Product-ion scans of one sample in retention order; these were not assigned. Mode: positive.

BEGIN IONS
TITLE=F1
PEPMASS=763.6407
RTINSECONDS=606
379.283 100
380.287 24
381.289 3
404.287 1
407.314 50
408.318 12
409.321 2
END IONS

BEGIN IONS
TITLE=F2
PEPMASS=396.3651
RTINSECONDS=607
86.095 48
93.069 9
107.088 12
109.101 8
121.101 23
122.104 7
131.003 8
132.101 100
149.008 7
149.127 7
158.993 8
173.012 7
174.991 6
175.026 9
183.029 7
188.058 9
209.083 6
219.020 6
247.242 8
253.038 7
279.269 7
369.206 8
END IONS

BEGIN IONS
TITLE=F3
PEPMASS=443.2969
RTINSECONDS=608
95.049 79
107.086 32
135.117 32
136.039 100
147.120 22
149.098 28
152.029 43
154.048 43
165.089 88
173.131 30
175.147 37
177.092 25
180.030 48
191.176 22
232.102 36
236.092 24
250.112 45
278.142 31
301.249 58
353.237 23
383.258 99
384.254 34
END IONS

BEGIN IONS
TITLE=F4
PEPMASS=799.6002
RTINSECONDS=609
121.100 3
184.071 6
279.262 3
375.249 7
377.269 7
379.283 53
380.288 5
383.258 16
387.285 4
403.284 8
407.316 13
413.178 3
416.310 4
418.254 4
418.329 70
419.338 5
443.277 100
444.280 31
447.307 95
448.315 12
449.301 3
483.343 3
END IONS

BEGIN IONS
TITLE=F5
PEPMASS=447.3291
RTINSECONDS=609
93.069 7
95.084 18
109.101 6
119.087 6
121.102 10
133.099 9
136.036 14
147.112 10
149.095 100
150.097 14
152.031 8
154.050 7
161.099 6
163.150 10
165.091 20
189.129 7
260.137 7
305.286 8
387.290 38
388.293 9
444.275 14
445.284 12
END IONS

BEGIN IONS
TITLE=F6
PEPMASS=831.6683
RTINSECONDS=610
387.286 3
407.314 20
408.317 5
443.279 2
444.282 3
447.309 100
448.312 25
449.317 4
END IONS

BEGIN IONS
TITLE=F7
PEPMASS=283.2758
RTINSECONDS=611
91.054 33
93.069 76
95.084 59
97.065 45
97.102 18
107.086 84
108.090 12
109.100 42
111.079 23
111.116 14
121.101 100
122.102 10
125.095 30
135.116 75
139.112 22
149.133 45
150.135 9
153.127 9
163.151 20
177.164 17
191.173 12
247.239 16
END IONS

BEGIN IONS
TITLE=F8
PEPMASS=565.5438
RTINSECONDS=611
95.085 13
97.101 11
107.086 11
109.101 15
121.100 23
125.096 10
135.117 37
139.112 19
149.133 28
153.127 16
163.149 17
167.143 10
177.164 17
181.159 13
191.180 15
195.174 10
209.189 9
247.242 64
248.248 12
265.254 100
266.258 21
529.499 12
END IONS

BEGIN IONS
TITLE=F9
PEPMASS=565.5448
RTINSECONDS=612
95.085 13
97.101 10
107.085 10
109.101 17
111.081 8
111.116 9
121.101 22
135.116 36
139.111 15
149.133 29
153.128 15
163.148 18
167.143 10
177.164 15
181.159 11
191.180 13
195.174 9
247.243 63
248.247 13
265.253 100
266.256 20
529.501 11
END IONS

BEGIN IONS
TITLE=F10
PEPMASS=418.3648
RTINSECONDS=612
136.051 27
137.060 96
138.066 23
150.069 8
151.076 7
152.034 11
153.059 6
161.133 5
163.078 19
174.991 7
177.092 100
178.095 12
185.008 7
189.003 9
191.000 7
191.108 21
199.027 7
203.023 10
255.211 12
273.219 7
400.333 24
401.338 7
END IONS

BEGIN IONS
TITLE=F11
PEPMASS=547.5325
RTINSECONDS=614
81.067 17
95.086 39
97.100 20
107.085 21
109.101 43
111.116 17
121.100 53
123.117 29
135.117 64
137.093 18
137.133 20
147.116 21
149.133 32
173.134 14
219.211 15
247.244 34
265.254 39
266.254 19
494.014 20
511.485 25
529.501 100
530.504 47
END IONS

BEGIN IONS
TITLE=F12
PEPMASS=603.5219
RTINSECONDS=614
104.104 4
109.101 3
137.063 3
145.099 3
159.118 4
184.074 9
191.148 3
197.134 3
201.163 3
215.178 3
216.184 3
241.192 3
321.214 19
321.241 22
322.246 12
339.223 100
340.224 20
357.230 22
358.240 5
470.317 3
601.405 3
601.482 4
END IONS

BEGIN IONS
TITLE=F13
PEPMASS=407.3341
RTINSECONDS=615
91.053 5
93.071 14
95.081 10
105.068 6
107.083 5
108.044 15
109.100 15
110.059 7
119.083 5
121.101 22
133.097 10
135.113 14
136.039 100
137.041 10
147.117 7
153.043 5
154.050 13
248.133 5
339.222 20
357.228 6
388.286 13
405.298 25
END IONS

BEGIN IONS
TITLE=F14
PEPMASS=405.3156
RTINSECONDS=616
81.067 13
91.053 16
93.069 17
95.083 15
98.983 17
105.070 22
109.095 16
135.120 27
136.041 100
154.048 22
159.100 13
217.090 13
321.213 15
339.221 44
360.322 27
386.276 14
388.277 26
403.275 24
END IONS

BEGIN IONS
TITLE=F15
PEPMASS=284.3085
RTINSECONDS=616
91.051 36
93.069 40
95.085 100
97.064 19
97.098 20
102.090 31
107.084 84
109.104 35
111.080 15
121.100 47
123.119 12
125.090 12
126.100 14
130.122 11
135.117 52
139.112 23
149.127 20
153.134 11
163.151 15
164.150 14
177.165 23
191.177 21
END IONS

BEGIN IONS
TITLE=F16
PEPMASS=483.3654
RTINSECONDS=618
85.027 26
162.091 11
194.971 12
203.073 12
209.085 18
223.104 13
228.224 14
228.251 14
254.922 13
255.234 20
481.363 100
END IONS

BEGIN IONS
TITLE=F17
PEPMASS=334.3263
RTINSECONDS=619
93.070 40
95.047 52
95.083 55
96.042 18
98.058 100
105.070 23
107.046 18
109.102 77
110.066 28
121.070 37
121.101 21
122.105 24
123.116 25
126.093 25
140.100 19
152.109 33
154.119 26
167.130 39
168.133 43
182.147 31
210.181 27
250.247 23
END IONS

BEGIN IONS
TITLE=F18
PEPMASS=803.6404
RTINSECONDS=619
217.118 4
262.256 5
278.250 11
285.241 23
301.212 4
301.249 4
361.273 9
362.273 3
403.281 5
404.320 3
405.234 8
405.298 85
406.301 25
407.307 5
419.277 28
420.287 5
421.294 100
422.298 36
423.292 8
423.323 7
644.460 4
688.491 4
END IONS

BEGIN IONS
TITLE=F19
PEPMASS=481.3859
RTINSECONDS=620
85.027 100
133.103 46
171.014 77
175.025 58
207.120 45
209.990 43
264.132 41
298.972 48
300.972 52
306.309 43
377.237 53
423.308 41
END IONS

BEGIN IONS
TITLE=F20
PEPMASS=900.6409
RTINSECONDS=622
161.131 6
215.180 7
245.154 8
309.259 26
310.262 9
337.253 23
338.263 7
339.270 15
355.265 89
356.268 20
357.280 21
492.312 7
508.245 7
508.306 100
509.306 25
510.314 6
515.379 8
711.537 15
712.556 6
864.578 55
865.573 26
866.586 11
END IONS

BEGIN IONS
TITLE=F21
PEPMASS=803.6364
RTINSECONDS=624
125.021 1
285.241 3
361.271 4
362.272 1
405.298 99
406.302 27
407.306 3
421.294 100
422.297 25
423.300 4
644.464 1
END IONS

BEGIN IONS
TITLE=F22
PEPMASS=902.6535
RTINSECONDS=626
201.163 3
215.179 4
236.091 4
321.259 4
322.264 2
337.252 2
339.268 15
340.273 3
355.264 5
357.283 12
358.285 3
384.215 2
396.216 2
405.300 4
492.312 100
493.315 32
494.316 8
508.312 2
849.581 2
864.578 2
866.585 2
884.608 2
END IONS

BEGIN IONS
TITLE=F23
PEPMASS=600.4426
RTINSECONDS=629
119.086 10
133.100 10
145.101 17
147.080 15
151.075 13
157.100 11
165.091 65
181.123 18
185.133 16
203.144 40
207.140 9
221.154 100
222.156 17
247.169 25
287.202 19
299.203 9
313.219 9
325.219 13
340.242 19
352.240 13
427.282 10
440.293 13
END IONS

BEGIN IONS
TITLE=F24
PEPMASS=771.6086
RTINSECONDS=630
184.074 6
305.246 2
306.856 1
323.283 1
393.298 100
394.301 15
395.308 2
401.266 55
402.269 10
403.280 10
404.292 2
405.315 1
768.523 1
769.493 1
769.536 1
END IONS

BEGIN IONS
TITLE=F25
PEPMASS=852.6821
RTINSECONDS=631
137.059 3
205.099 4
319.268 9
320.258 3
393.299 16
394.301 6
421.263 3
459.261 3
461.292 3
480.300 5
481.331 14
482.272 5
482.338 100
483.340 28
484.349 9
485.343 7
525.261 3
756.520 3
END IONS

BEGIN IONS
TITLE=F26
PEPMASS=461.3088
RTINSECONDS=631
93.066 3
95.085 5
109.100 5
121.102 3
135.116 10
137.094 9
149.097 5
163.110 8
164.081 9
165.091 100
166.095 19
167.096 4
175.113 4
177.089 6
191.105 9
201.130 6
203.103 3
205.125 13
225.043 4
231.135 3
401.269 19
402.280 5
END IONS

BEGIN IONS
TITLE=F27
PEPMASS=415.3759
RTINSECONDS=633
95.084 2
111.043 1
111.117 1
123.080 6
149.096 2
151.076 100
152.079 10
153.082 1
159.118 1
161.132 7
163.114 2
165.090 3
173.098 2
176.081 1
177.091 7
178.097 1
191.107 34
192.109 4
205.123 8
255.211 6
256.218 1
273.223 7
END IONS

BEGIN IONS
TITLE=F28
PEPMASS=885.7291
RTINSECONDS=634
172.047 1
305.281 2
453.334 1
454.343 100
455.346 30
456.350 4
END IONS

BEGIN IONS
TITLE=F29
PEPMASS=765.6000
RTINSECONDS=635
147.116 3
195.138 3
201.165 4
215.179 7
221.155 4
245.153 4
247.170 5
261.184 4
309.258 16
310.262 4
321.258 3
337.253 16
338.254 5
339.267 7
355.265 58
356.267 18
357.279 100
358.285 21
373.275 17
729.549 13
730.549 7
731.555 3
END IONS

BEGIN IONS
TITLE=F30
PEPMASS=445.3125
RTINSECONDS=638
91.050 8
95.083 14
96.089 8
107.085 8
109.066 6
121.102 9
131.084 7
137.096 11
145.102 11
149.098 12
150.138 6
159.118 11
165.092 40
173.138 6
175.150 6
187.144 6
189.167 7
205.123 8
285.258 12
303.271 28
385.273 100
386.275 17
END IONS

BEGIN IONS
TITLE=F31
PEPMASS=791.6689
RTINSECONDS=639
157.124 6
184.073 54
215.187 5
222.234 5
337.275 9
339.258 7
343.194 5
347.290 5
365.129 7
367.132 8
367.163 8
369.144 7
369.193 6
381.318 5
396.314 9
407.316 100
408.316 47
437.205 8
445.298 8
788.534 6
789.498 6
789.559 21
END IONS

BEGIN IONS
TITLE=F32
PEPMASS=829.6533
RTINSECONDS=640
103.040 4
173.129 3
184.074 2
262.248 5
271.228 3
311.250 6
312.260 4
339.276 3
359.243 3
381.255 3
385.272 5
386.269 3
397.293 3
403.266 3
431.343 3
434.273 3
445.295 100
446.297 32
447.303 11
714.499 3
826.559 3
END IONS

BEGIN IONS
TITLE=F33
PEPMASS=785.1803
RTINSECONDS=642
126.095 5
137.051 7
184.073 83
185.082 5
189.163 5
280.265 5
294.272 6
298.275 5
312.294 10
328.274 5
347.185 6
355.075 6
394.203 7
403.279 6
405.301 6
464.251 6
506.493 8
507.505 5
524.505 100
525.505 25
526.508 10
END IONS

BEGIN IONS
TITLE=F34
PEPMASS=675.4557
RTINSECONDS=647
110.107 47
121.064 53
184.078 75
615.406 46
673.496 100
END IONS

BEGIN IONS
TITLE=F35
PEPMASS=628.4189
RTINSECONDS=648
95.086 5
175.143 5
182.048 100
183.028 5
183.047 7
194.051 41
195.048 9
196.067 6
247.177 6
250.112 36
251.119 18
301.246 5
361.012 5
367.742 6
459.299 5
560.328 9
572.312 8
572.355 7
610.390 8
611.387 10
625.039 7
END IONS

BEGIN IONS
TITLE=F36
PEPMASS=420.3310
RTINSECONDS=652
95.087 3
108.044 17
109.102 3
110.059 6
111.113 2
123.118 3
136.039 100
137.043 7
138.056 5
151.076 2
154.048 11
164.035 2
206.083 3
220.100 4
224.091 2
234.109 3
248.124 3
290.168 2
304.189 2
376.321 6
402.297 16
403.304 5
END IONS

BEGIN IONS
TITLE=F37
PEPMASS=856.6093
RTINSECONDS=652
133.101 4
201.166 3
262.253 17
280.266 14
320.298 3
337.187 3
337.276 100
338.277 14
339.280 4
360.232 15
404.319 6
416.253 3
420.312 5
422.329 33
423.330 10
434.270 14
678.488 14
679.502 8
696.499 24
697.494 12
698.515 4
853.599 3
END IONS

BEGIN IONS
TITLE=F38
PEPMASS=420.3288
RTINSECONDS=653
95.085 2
108.044 14
109.102 3
110.060 8
136.039 100
137.041 5
138.054 4
154.050 14
164.034 3
206.081 2
220.099 2
234.115 3
248.129 2
262.143 2
267.271 3
276.158 1
290.176 2
304.195 1
376.322 4
377.323 2
402.301 14
403.304 3
END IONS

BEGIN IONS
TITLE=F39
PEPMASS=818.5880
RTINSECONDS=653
184.076 3
262.254 19
263.254 4
280.265 18
299.259 100
300.263 15
360.234 11
361.230 3
404.318 9
415.321 12
416.259 2
416.320 2
419.312 3
420.315 9
421.309 4
422.327 20
423.306 8
434.272 4
640.471 9
658.486 26
659.477 4
815.594 3
END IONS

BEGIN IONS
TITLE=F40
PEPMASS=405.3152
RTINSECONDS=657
96.041 28
113.057 100
120.090 28
128.955 25
133.105 33
189.058 27
211.115 26
323.296 66
END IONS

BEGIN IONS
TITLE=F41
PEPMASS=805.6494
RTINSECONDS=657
81.068 1
125.023 3
138.056 3
139.057 1
144.071 1
168.067 1
180.098 2
184.070 1
186.076 2
204.086 5
301.154 5
306.286 3
313.240 1
403.279 2
405.298 100
406.303 22
407.305 4
423.244 2
423.310 23
424.313 8
450.271 1
666.402 2
END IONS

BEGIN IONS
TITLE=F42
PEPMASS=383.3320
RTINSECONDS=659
87.044 6
95.049 82
105.068 5
107.077 4
109.101 6
111.088 4
113.059 100
114.061 14
135.114 5
147.113 6
194.019 4
247.239 5
305.234 3
305.286 56
306.290 12
323.291 22
END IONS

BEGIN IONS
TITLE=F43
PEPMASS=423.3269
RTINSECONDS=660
92.049 40
109.106 39
119.087 59
136.039 97
137.043 100
138.032 36
152.031 37
167.140 37
363.288 92
420.311 41
421.316 41
END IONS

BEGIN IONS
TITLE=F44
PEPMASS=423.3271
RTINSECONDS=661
95.044 30
109.048 20
136.041 62
137.041 22
137.103 21
145.099 21
154.045 21
179.146 21
189.185 24
196.065 28
363.282 100
364.286 45
421.309 34
END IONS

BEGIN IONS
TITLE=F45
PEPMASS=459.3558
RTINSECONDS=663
95.085 3
144.083 10
145.085 3
147.113 3
159.116 2
165.097 3
168.080 3
196.100 3
200.202 3
220.116 2
223.088 4
224.096 100
225.099 25
226.101 3
237.102 19
238.104 8
251.124 4
292.163 3
418.314 2
431.335 5
432.348 5
457.465 2
END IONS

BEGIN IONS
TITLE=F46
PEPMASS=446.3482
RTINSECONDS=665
107.086 9
108.045 31
135.114 16
136.038 100
138.053 10
149.129 9
152.034 36
154.047 24
180.028 18
218.078 20
222.080 12
232.101 12
236.091 14
246.116 9
250.110 10
260.128 15
264.123 12
278.135 22
292.160 10
334.197 10
348.218 8
428.313 9
END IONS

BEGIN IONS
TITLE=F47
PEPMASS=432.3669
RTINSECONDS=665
91.056 3
107.052 3
120.058 7
120.080 100
131.048 6
149.032 3
149.059 10
163.082 2
166.085 36
167.086 3
189.004 2
END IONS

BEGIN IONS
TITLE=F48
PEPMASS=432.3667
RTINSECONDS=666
103.052 4
120.079 100
121.082 10
166.049 3
166.086 41
167.091 5
168.099 2
182.083 3
192.068 2
359.106 3
END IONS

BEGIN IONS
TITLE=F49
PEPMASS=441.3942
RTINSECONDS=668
119.088 39
121.102 31
126.133 29
142.114 62
145.103 27
149.098 81
149.130 37
161.134 38
163.143 39
177.165 29
189.165 80
191.179 46
203.145 27
205.195 25
233.190 27
235.168 100
243.198 25
259.201 29
287.244 81
299.234 33
303.239 35
423.365 53
END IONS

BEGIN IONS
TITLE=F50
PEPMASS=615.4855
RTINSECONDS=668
125.022 11
251.128 14
317.211 28
335.217 100
336.226 23
337.228 11
600.460 11
613.453 22
END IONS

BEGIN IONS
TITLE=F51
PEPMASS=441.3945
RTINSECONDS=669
107.085 29
109.100 56
121.102 18
123.116 39
133.100 35
135.080 16
135.115 39
137.131 20
149.096 41
149.134 24
163.112 27
175.148 21
177.164 40
187.148 20
189.165 48
215.182 27
217.159 17
233.192 31
235.170 100
287.236 65
288.239 17
423.359 29
END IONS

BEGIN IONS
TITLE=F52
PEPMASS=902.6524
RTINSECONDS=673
201.164 2
215.177 2
236.092 2
321.257 3
322.258 2
330.173 1
339.268 16
340.271 4
357.279 9
358.282 2
492.311 100
493.314 33
494.317 5
510.319 5
511.326 2
848.583 4
849.584 2
866.591 3
867.596 2
884.596 3
885.601 2
886.605 1
END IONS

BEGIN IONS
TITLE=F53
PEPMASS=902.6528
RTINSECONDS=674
201.163 1
215.180 2
229.161 1
236.092 2
321.258 4
330.170 1
339.270 14
340.271 3
357.280 9
358.283 3
382.203 2
492.311 100
493.315 32
494.318 6
510.320 4
511.326 2
848.583 3
849.586 2
866.587 3
867.598 2
884.598 2
885.605 2
END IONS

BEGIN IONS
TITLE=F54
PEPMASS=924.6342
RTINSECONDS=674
433.204 11
437.340 13
468.346 26
478.365 17
492.320 15
493.312 11
532.210 11
532.304 100
533.319 51
756.527 11
837.500 11
906.563 20
907.598 11
922.009 50
922.586 16
922.970 11
923.020 23
END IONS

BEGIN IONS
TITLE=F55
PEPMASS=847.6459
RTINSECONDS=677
169.101 26
184.072 23
219.061 25
313.273 45
315.297 25
336.109 26
397.306 36
398.308 50
399.317 26
455.313 100
457.303 26
463.296 46
468.363 56
754.412 43
845.252 24
END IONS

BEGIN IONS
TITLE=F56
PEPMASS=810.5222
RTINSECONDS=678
145.054 5
163.108 5
180.102 17
181.108 6
184.074 100
185.065 4
197.124 5
297.125 7
303.172 22
304.174 7
324.284 4
339.274 7
357.284 13
397.249 5
397.313 22
398.316 8
501.311 8
666.379 9
END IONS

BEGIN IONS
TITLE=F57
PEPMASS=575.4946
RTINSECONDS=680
93.069 16
95.087 19
107.084 19
109.101 25
123.117 21
125.094 16
133.102 24
135.117 30
147.116 40
149.132 31
151.113 18
153.127 21
161.130 27
165.125 30
175.149 18
195.139 16
249.221 19
263.239 21
277.215 100
278.222 24
295.228 49
557.458 18
END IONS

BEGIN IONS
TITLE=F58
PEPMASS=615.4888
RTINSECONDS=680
101.096 5
181.083 6
201.054 10
213.169 6
245.072 5
303.231 6
317.210 11
335.222 100
336.225 37
337.237 12
339.253 6
597.453 15
613.240 5
613.447 21
END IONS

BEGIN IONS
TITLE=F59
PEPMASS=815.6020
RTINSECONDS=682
184.071 89
186.064 21
217.122 26
362.304 31
367.320 43
409.338 23
432.314 31
435.261 24
436.269 25
437.287 31
453.283 100
454.280 34
468.360 99
469.362 40
471.343 92
472.346 45
695.513 25
713.541 49
755.555 41
756.562 22
812.603 21
813.540 95
END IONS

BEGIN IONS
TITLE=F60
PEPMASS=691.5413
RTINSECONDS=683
111.113 5
121.097 7
123.039 4
269.134 12
339.288 8
353.231 49
354.229 7
355.267 8
356.266 4
359.246 7
395.255 10
396.271 4
409.258 100
409.330 4
410.259 25
437.362 4
473.307 4
522.528 6
676.491 4
688.464 6
689.379 6
689.494 52
END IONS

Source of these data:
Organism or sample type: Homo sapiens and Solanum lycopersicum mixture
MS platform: maXis
Study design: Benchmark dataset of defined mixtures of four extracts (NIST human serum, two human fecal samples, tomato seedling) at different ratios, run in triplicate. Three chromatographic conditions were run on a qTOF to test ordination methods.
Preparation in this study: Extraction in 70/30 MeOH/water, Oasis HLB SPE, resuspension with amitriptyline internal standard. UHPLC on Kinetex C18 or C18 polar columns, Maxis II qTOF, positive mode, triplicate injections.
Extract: 70/30 methanol/water, SPE Oasis HLB
Serum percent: 0
Material: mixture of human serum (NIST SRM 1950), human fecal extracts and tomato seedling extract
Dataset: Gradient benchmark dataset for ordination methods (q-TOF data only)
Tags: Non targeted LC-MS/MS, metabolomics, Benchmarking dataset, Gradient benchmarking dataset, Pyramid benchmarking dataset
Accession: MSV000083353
